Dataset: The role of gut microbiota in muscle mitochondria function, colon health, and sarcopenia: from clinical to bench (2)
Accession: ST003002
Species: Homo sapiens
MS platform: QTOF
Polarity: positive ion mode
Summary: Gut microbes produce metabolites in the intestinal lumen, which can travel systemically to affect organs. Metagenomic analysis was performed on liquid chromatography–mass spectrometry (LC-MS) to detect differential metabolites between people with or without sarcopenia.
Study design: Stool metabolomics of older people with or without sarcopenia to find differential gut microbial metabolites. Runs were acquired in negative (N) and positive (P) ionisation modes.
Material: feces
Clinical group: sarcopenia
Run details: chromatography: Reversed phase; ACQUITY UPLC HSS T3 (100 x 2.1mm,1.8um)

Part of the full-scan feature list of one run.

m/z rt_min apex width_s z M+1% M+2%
633.337 4.21 1.8e3 4 2 57 -
335.198 4.22 3.9e4 3 1 14 1
207.093 4.23 2.0e3 3 1 16 -
256.964 4.23 1.8e3 13 - - -
650.395 4.25 8.1e3 4 2 57 -
652.873 4.25 7.8e3 4 2 56 -
655.351 4.25 1.7e3 4 2 76 -
218.212 4.29 1.5e4 3 1 10 -
672.408 4.30 8.8e3 3 2 57 -
674.886 4.30 8.2e3 4 2 61 -
383.217 4.30 2.8e3 3 1 21 -
677.363 4.30 2.3e3 4 2 55 -
455.159 4.30 6.7e3 3 1 22 29
637.322 4.30 4.6e3 3 1 28 -
694.422 4.34 8.1e3 4 2 63 -
696.899 4.34 8.0e3 4 2 64 -
89.060 4.35 4.2e3 8 - - -
699.376 4.35 2.3e3 4 2 56 -
185.115 4.35 7.6e4 7 1 5 1
107.070 4.35 5.3e3 7 - - -
261.102 4.35 3.9e3 6 - - -
163.133 4.36 1.4e4 7 1 9 -
718.912 4.37 7.5e3 3 2 63 -
353.207 4.37 3.4e3 4 1 22 -
716.435 4.38 8.5e3 3 2 61 -
721.390 4.38 1.9e3 4 2 67 -
379.245 4.38 1.6e3 3 1 17 -
383.110 4.39 2.0e3 3 1 20 -
275.131 4.40 1.2e4 3 1 15 30
230.073 4.40 3.7e3 4 1 14 28
262.238 4.40 3.3e3 3 1 16 -
738.447 4.41 8.6e3 3 2 65 -
740.925 4.41 6.3e3 3 2 69 -
448.342 4.41 2.7e3 3 1 26 -
743.402 4.41 1.7e3 3 2 66 -
470.264 4.41 1.5e3 4 1 26 -
281.005 4.42 6.5e3 3 1 10 7
339.191 4.44 2.6e3 3 1 20 -
760.460 4.45 6.4e3 3 2 70 -
361.173 4.45 5.2e3 3 1 16 -
762.938 4.45 5.1e3 3 2 76 -
182.081 4.45 4.3e3 3 - - -
164.071 4.45 2.4e3 2 - - -
699.355 4.45 1.5e3 2 - - -
355.186 4.46 2.0e3 6 - - -
473.299 4.48 1.0e4 2 1 26 4
782.473 4.48 4.7e3 4 2 76 -
784.951 4.48 3.8e3 4 2 79 -
237.154 4.49 9.3e4 3 1 9 1
178.117 4.49 2.4e4 3 1 9 -
259.135 4.49 1.2e4 3 1 10 -
177.110 4.49 1.1e4 3 - - -
176.103 4.49 1.5e3 3 - - -
236.146 4.50 2.9e3 3 - - -
611.342 4.51 3.3e3 4 1 31 -
806.964 4.51 2.9e3 4 2 73 -
804.486 4.52 3.6e3 4 2 81 -
361.173 4.53 2.4e3 3 - - -
182.082 4.53 2.4e3 3 - - -
394.186 4.54 2.1e3 3 1 23 -
828.977 4.55 1.9e3 4 2 78 -
826.499 4.55 2.2e3 4 2 84 -
351.191 4.59 2.2e3 6 1 19 -
384.083 4.60 4.6e4 3 1 11 2
448.342 4.60 4.5e3 3 1 25 -
181.024 4.60 4.2e3 4 - - -
430.331 4.60 3.8e3 3 1 27 -
216.033 4.60 2.1e3 3 - - -
333.041 4.60 1.8e3 2 - - -
235.027 4.60 1.7e3 3 - - -
175.006 4.60 1.6e3 3 - - -
455.159 4.61 7.2e3 4 1 21 28
207.159 4.61 6.5e3 4 1 10 -
319.165 4.61 6.2e3 3 1 17 6
341.147 4.61 2.6e3 3 1 24 -
229.141 4.62 8.5e3 4 1 10 -
381.261 4.64 5.0e3 3 1 19 -
623.342 4.64 1.8e3 4 1 38 -
369.202 4.66 1.9e3 3 1 22 -
183.078 4.69 1.9e3 3 - - -
593.334 4.69 9.4e4 3 1 24 -
591.317 4.72 9.8e3 7 1 26 -
595.350 4.73 6.4e5 7 1 33 4
617.330 4.73 8.9e3 4 1 30 5
633.297 4.73 1.9e3 5 1 32 -
625.359 4.78 3.1e4 4 1 26 4
321.181 4.80 1.3e4 3 1 13 3
343.163 4.80 4.6e3 3 1 17 -
353.206 4.80 1.9e3 4 - - -
641.352 4.80 1.7e3 2 1 32 -
623.342 4.80 1.6e3 5 1 33 -
407.137 4.87 1.0e4 3 1 17 25
335.197 4.89 6.2e3 3 1 16 -
210.113 4.89 5.7e3 3 1 11 -
389.204 4.89 2.7e3 3 1 23 -
333.181 4.93 1.5e3 3 - - -
439.165 4.94 1.9e5 3 1 18 26
207.092 4.94 3.4e3 3 1 16 -
421.153 4.94 1.8e3 3 1 25 34
625.359 4.95 1.5e4 6 1 27 -
354.073 4.97 2.8e5 4 1 12 2
591.317 4.99 6.3e3 6 1 29 -
353.207 5.12 4.2e3 3 1 18 -
655.368 5.12 2.3e3 10 1 36 -
162.032 5.14 1.5e3 4 - - -
307.096 5.14 5.9e4 3 1 6 2
243.134 5.14 1.1e4 3 1 8 -
329.077 5.14 3.7e3 3 1 14 -
306.092 5.14 1.5e3 3 - - -
256.964 5.23 1.8e3 34 - - -
437.148 5.25 7.9e3 3 1 20 -
238.063 5.29 6.4e3 3 1 11 28
294.089 5.29 3.8e3 3 1 15 28
409.152 5.29 3.2e3 3 1 18 26
167.038 5.30 1.9e3 3 - - -
321.181 5.31 4.1e3 4 1 19 -
249.041 5.31 2.4e3 3 - - -
325.027 5.31 1.6e3 2 - - -
208.064 5.31 1.6e3 3 - - -
210.113 5.33 2.6e3 3 - - -
246.243 5.33 1.5e4 3 1 11 -
335.196 5.33 3.8e3 3 1 16 -
389.203 5.33 1.8e3 3 - - -
195.039 5.34 3.4e3 3 - - -
189.023 5.34 1.7e3 3 - - -
547.327 5.36 4.0e3 4 1 30 -
549.344 5.37 7.2e4 3 1 24 3
448.305 5.37 2.2e3 3 1 23 -
290.269 5.42 3.7e3 3 1 17 -
579.352 5.48 1.9e3 4 1 32 -
403.142 5.51 1.7e3 4 1 28 36
439.165 5.52 1.3e5 4 1 17 25
421.154 5.52 7.3e3 4 1 17 24
207.092 5.52 3.0e3 4 1 15 -
461.145 5.52 2.4e3 4 1 24 34
278.175 5.58 9.4e3 3 1 15 -
276.159 5.59 3.8e3 4 1 19 -
128.027 5.63 2.9e3 4 - - -
379.296 5.70 7.4e3 4 1 21 -
368.089 5.77 1.9e5 3 1 12 2
226.180 5.80 3.0e3 3 1 18 -
266.173 5.80 2.7e3 3 - - -
244.191 5.80 2.1e3 3 - - -
382.154 5.84 4.2e3 3 1 21 -
400.358 5.91 2.6e5 3 1 21 2
336.182 6.00 3.2e3 3 1 17 -
361.175 6.02 1.6e3 3 1 19 -
416.352 6.02 3.9e3 3 1 29 -
180.978 6.02 1.7e3 52 - - -
398.341 6.06 1.1e4 3 1 20 -
392.171 6.08 2.7e3 3 1 23 -
363.191 6.14 2.8e3 3 1 23 21
363.251 6.15 2.8e3 4 1 20 -
227.126 6.22 1.5e5 4 1 7 1
87.044 6.22 6.1e4 5 1 3 -
205.143 6.22 2.0e4 5 1 8 -
333.181 6.22 8.2e3 3 1 16 4
243.099 6.22 2.7e3 4 - - -
303.111 6.22 1.9e3 5 - - -
302.175 6.25 2.0e3 3 1 25 -
300.159 6.26 1.6e3 3 - - -
274.275 6.31 1.7e5 4 1 11 1
423.170 6.31 1.4e5 4 1 15 23
207.092 6.31 4.4e3 4 1 19 -
405.159 6.31 2.0e3 4 1 25 36
318.301 6.37 6.3e4 3 1 13 1
362.326 6.43 6.2e3 4 1 20 -
531.327 6.54 1.5e3 3 1 37 -
365.266 6.56 2.0e3 4 1 17 -
228.196 6.63 9.5e3 9 1 12 -
250.178 6.63 5.3e3 8 1 11 -
422.100 6.64 2.2e3 3 1 24 31
437.149 6.65 8.8e3 3 1 20 26
272.128 6.70 3.2e3 3 1 19 -
559.193 6.76 5.3e3 3 1 27 9
185.115 6.86 3.3e3 44 1 9 -
292.235 6.86 4.3e4 3 1 13 1
291.229 6.88 1.7e3 3 - - -
319.191 6.90 5.2e3 3 1 18 -
359.182 6.90 4.0e3 3 1 21 -
293.211 7.00 2.6e3 4 1 20 -
333.203 7.00 2.4e3 4 1 19 -
347.256 7.05 1.4e4 3 1 16 -
231.211 7.05 1.8e3 4 - - -
289.253 7.05 5.2e4 3 1 13 1
271.242 7.05 3.5e4 3 1 15 1
307.263 7.05 2.3e3 4 1 19 -
287.237 7.09 2.1e3 3 1 18 -
298.274 7.10 1.7e3 4 - - -
295.227 7.11 2.1e3 5 1 20 -
287.237 7.21 3.1e3 4 1 29 -
302.306 7.22 7.6e4 4 1 11 1
345.240 7.22 2.5e3 3 - - -
346.332 7.27 1.2e4 3 1 16 -
361.235 7.29 3.0e3 4 1 21 -
415.212 7.35 7.9e3 3 1 22 -
513.318 7.35 6.7e3 3 1 23 -
437.193 7.35 2.2e3 3 1 25 -
455.315 7.35 1.6e3 3 1 36 -
286.145 7.41 1.4e5 3 1 11 1
201.055 7.41 2.4e3 3 - - -
593.262 7.41 2.3e3 2 1 31 -
308.126 7.42 5.5e3 3 1 17 -
571.280 7.42 3.5e3 2 1 33 -
339.250 7.43 2.3e3 3 1 16 -
613.231 7.46 2.5e3 3 1 29 -
573.239 7.46 2.0e3 3 1 35 -
553.210 7.48 3.0e3 3 1 32 -
531.228 7.48 1.9e3 3 1 33 -
581.238 7.49 1.5e3 4 1 59 -
300.290 7.55 7.0e3 4 1 16 -
282.279 7.55 2.8e3 5 1 18 -
675.541 7.56 1.6e3 3 1 48 -
773.492 7.57 5.5e3 2 1 35 9
393.287 7.58 1.2e5 3 1 13 1
376.260 7.58 4.7e4 3 1 13 2
398.242 7.58 3.6e4 3 1 15 1
414.215 7.58 1.9e3 3 - - -
290.175 7.62 2.0e3 2 - - -
286.144 7.63 1.5e4 3 1 12 -
391.284 7.65 2.5e4 3 1 18 -
803.543 7.65 2.5e4 2 1 41 8
413.266 7.65 8.6e3 3 1 20 -
798.587 7.65 5.0e3 2 1 43 10
373.274 7.65 4.1e3 3 1 27 -
355.262 7.65 1.7e3 3 1 33 -
597.236 7.66 4.9e3 3 1 27 -
557.244 7.66 3.9e3 3 1 28 -
119.085 7.72 6.4e3 4 1 9 -
453.167 7.72 4.7e3 3 1 20 7
415.213 7.73 1.3e5 3 1 16 2
432.239 7.73 7.8e4 3 1 16 2
437.194 7.73 1.7e4 4 1 16 3
281.138 7.73 2.7e3 4 1 16 -
135.081 7.73 2.2e3 3 - - -
271.242 7.77 2.9e3 4 1 18 -
347.256 7.78 7.4e4 3 1 14 1
289.253 7.78 4.2e4 3 1 12 1
307.264 7.78 2.7e4 3 1 14 2
127.112 7.78 3.3e3 4 - - -
149.132 7.78 2.3e3 3 - - -
423.241 7.78 1.7e3 3 - - -
302.306 7.82 3.0e3 10 1 17 -
297.242 7.87 2.3e3 6 1 22 -
337.235 7.87 2.0e3 5 1 16 -
304.299 7.89 1.7e3 4 1 21 -
589.234 7.93 7.4e3 3 1 30 6
432.160 7.93 1.8e3 3 1 28 -
209.154 7.93 1.5e3 3 - - -
415.211 7.95 7.3e3 3 1 22 -
437.193 7.95 3.5e3 3 1 24 -
513.318 7.98 3.3e3 5 1 28 -
440.277 7.99 3.1e3 4 1 21 -
314.175 8.08 1.6e3 3 - - -
437.193 8.09 2.8e3 3 1 25 -
312.159 8.10 6.6e3 4 1 20 -
415.211 8.10 4.6e3 4 1 19 -
462.258 8.14 2.0e3 4 - - -
440.277 8.15 8.0e3 3 1 14 -
553.210 8.18 1.6e3 3 1 27 -
330.337 8.19 3.0e4 4 1 15 2
374.363 8.23 9.7e3 4 1 22 -
448.155 8.23 3.0e3 3 1 21 -
360.103 8.23 2.5e3 3 1 24 -
502.163 8.23 1.9e3 3 1 30 -
785.593 8.29 7.4e4 3 1 41 6
807.574 8.29 4.0e4 3 1 40 6
357.279 8.29 1.2e4 3 1 18 -
892.549 8.29 3.2e3 3 1 42 -
500.259 8.29 2.0e3 3 1 24 -
415.281 8.29 1.9e3 3 1 27 -
865.531 8.29 1.8e3 3 1 44 37
408.310 8.33 2.8e3 3 1 22 -
413.266 8.33 1.8e3 3 1 22 -
419.334 8.35 3.2e3 4 - - -
420.341 8.36 8.7e3 4 1 33 7
312.159 8.36 5.1e3 3 1 17 -
875.694 8.36 4.3e3 3 1 82 32
438.351 8.36 4.0e3 4 1 41 10
460.333 8.36 2.0e3 3 1 49 -
483.308 8.38 1.6e3 3 1 26 -
316.191 8.39 3.2e3 3 1 19 -
454.293 8.48 2.1e3 3 1 21 -
224.201 8.54 1.8e3 3 - - -
495.308 8.57 1.8e3 6 1 31 -
537.216 8.57 1.4e4 3 1 26 4
515.234 8.57 1.1e4 3 1 24 -
319.224 8.61 1.6e3 49 - - -
223.170 8.64 2.4e4 3 1 10 -
454.293 8.68 1.7e4 3 1 16 2
476.274 8.68 4.7e3 3 1 21 -
517.349 8.75 1.8e3 7 1 34 -
340.191 8.84 2.7e3 3 1 29 -
344.108 8.88 2.5e3 3 1 24 -
432.161 8.88 2.1e3 3 1 36 -
486.168 8.88 1.8e3 3 - - -
513.318 8.92 1.9e3 4 1 33 -
515.333 8.93 2.5e3 3 1 32 -
367.284 9.01 3.3e3 6 1 19 -
438.298 9.02 2.1e3 4 1 26 -
389.266 9.02 1.9e3 7 1 28 -
271.242 9.20 1.2e4 3 1 16 -
289.253 9.20 9.9e3 4 1 19 -
358.368 9.21 1.6e3 8 1 27 -
501.355 9.26 9.2e3 7 1 22 4
443.352 9.26 6.6e3 5 1 26 -
425.341 9.26 4.1e3 4 1 26 -
510.354 9.36 1.7e3 5 1 31 -
467.276 9.36 1.7e3 4 1 25 -
497.324 9.39 1.7e4 3 1 22 3
457.331 9.39 2.9e3 4 1 28 -
439.320 9.39 2.2e3 4 1 26 -
344.222 9.42 6.6e3 3 1 19 -
481.292 9.42 2.2e3 4 1 28 -
291.268 9.46 4.0e3 3 1 19 -
501.354 9.52 2.2e3 6 - - -
273.258 9.56 9.8e3 3 1 16 -
149.023 9.56 1.5e3 4 - - -
185.115 9.66 2.8e3 81 - - -
517.349 9.71 1.6e3 4 1 27 -
511.233 9.73 5.3e3 4 1 27 -
324.290 9.75 4.3e3 3 1 15 -
364.282 9.75 3.4e3 3 1 26 -
428.373 9.75 3.0e3 7 - - -
349.273 9.82 1.8e3 7 1 24 -
345.237 9.84 2.0e3 5 1 20 -
283.263 9.85 2.4e3 4 1 22 -
481.292 9.86 4.8e3 3 1 25 -
600.467 10.06 1.5e3 7 - - -
343.222 10.07 2.2e3 5 - - -
321.240 10.09 6.1e3 3 1 17 -
299.258 10.09 1.9e3 4 1 20 -
281.247 10.09 1.7e3 4 1 24 -
556.441 10.10 2.0e3 7 1 27 -
512.415 10.13 2.3e3 7 1 24 -
658.473 10.14 1.6e3 3 1 31 -
468.389 10.15 2.6e3 7 1 21 -
614.447 10.15 2.5e3 3 1 32 -
570.420 10.18 1.9e3 3 1 29 -
429.319 10.18 1.6e3 7 1 25 -
424.363 10.19 1.9e3 7 - - -
425.341 10.20 3.0e3 5 1 31 -
443.352 10.22 1.3e4 3 1 21 -
501.355 10.22 6.5e3 4 1 29 -
461.362 10.23 3.4e3 4 1 39 -
395.255 10.26 3.6e3 3 1 25 -
457.331 10.31 6.2e3 3 1 37 -
439.321 10.31 2.6e3 4 1 30 -
280.264 10.34 2.6e3 3 - - -
441.297 10.35 2.1e3 3 1 27 -
425.341 10.37 1.5e3 4 1 31 -
300.290 10.39 1.9e3 3 1 20 -
441.261 10.39 1.8e3 3 1 27 -
537.250 10.47 1.7e4 3 1 26 6
550.257 10.47 4.0e3 3 1 48 11
479.313 10.48 3.6e3 4 1 26 -
421.310 10.48 3.3e3 4 1 28 -
567.259 10.52 1.6e3 4 1 32 -
533.253 10.52 1.6e3 4 1 30 -
383.363 10.57 3.7e3 3 1 27 -
658.509 10.57 1.8e3 9 1 34 -
405.345 10.58 1.6e3 3 1 21 -
614.483 10.64 2.8e3 8 - - -
326.305 10.65 1.8e3 3 1 20 -
570.457 10.67 4.2e3 9 1 25 -
441.299 10.68 1.5e3 4 - - -
526.431 10.70 5.2e3 9 1 23 6
487.360 10.72 2.2e3 9 1 26 -
482.405 10.74 5.7e3 8 1 23 -
538.387 10.74 5.0e3 10 1 26 -
438.379 10.76 4.6e3 9 1 24 -
461.362 10.76 4.6e3 3 1 29 -
443.336 10.76 3.4e3 9 1 26 -
399.308 10.76 1.8e3 9 - - -
394.353 10.79 2.5e3 9 - - -
417.300 10.80 2.5e3 3 1 29 -
256.263 10.83 2.6e3 3 1 16 -
401.266 10.84 1.9e3 3 1 24 -
600.416 10.88 3.2e3 3 1 31 10
463.281 10.89 1.5e3 8 1 35 -
531.273 10.94 1.6e3 3 1 36 -
654.330 10.98 1.6e3 3 1 31 -
443.350 10.98 3.1e3 4 1 27 -
282.279 11.04 2.3e4 4 1 14 -
548.241 11.04 4.6e3 4 - - -
549.247 11.04 4.4e3 4 1 24 -
459.346 11.07 2.8e3 4 1 26 -
439.320 11.07 2.1e3 5 1 28 -
499.339 11.07 1.6e3 4 - - -
567.296 11.08 5.5e3 3 1 28 -
584.473 11.13 1.6e3 10 1 33 -
540.447 11.16 2.0e3 11 - - -
563.265 11.17 1.3e4 3 1 33 -
452.394 11.20 2.2e3 11 - - -
461.362 11.21 2.6e3 4 1 46 -
536.277 11.23 1.6e3 3 1 48 -
584.262 11.25 8.1e3 7 1 40 -
496.420 11.28 2.2e3 12 - - -
457.349 11.30 1.5e3 11 - - -
227.125 11.38 1.5e3 21 - - -
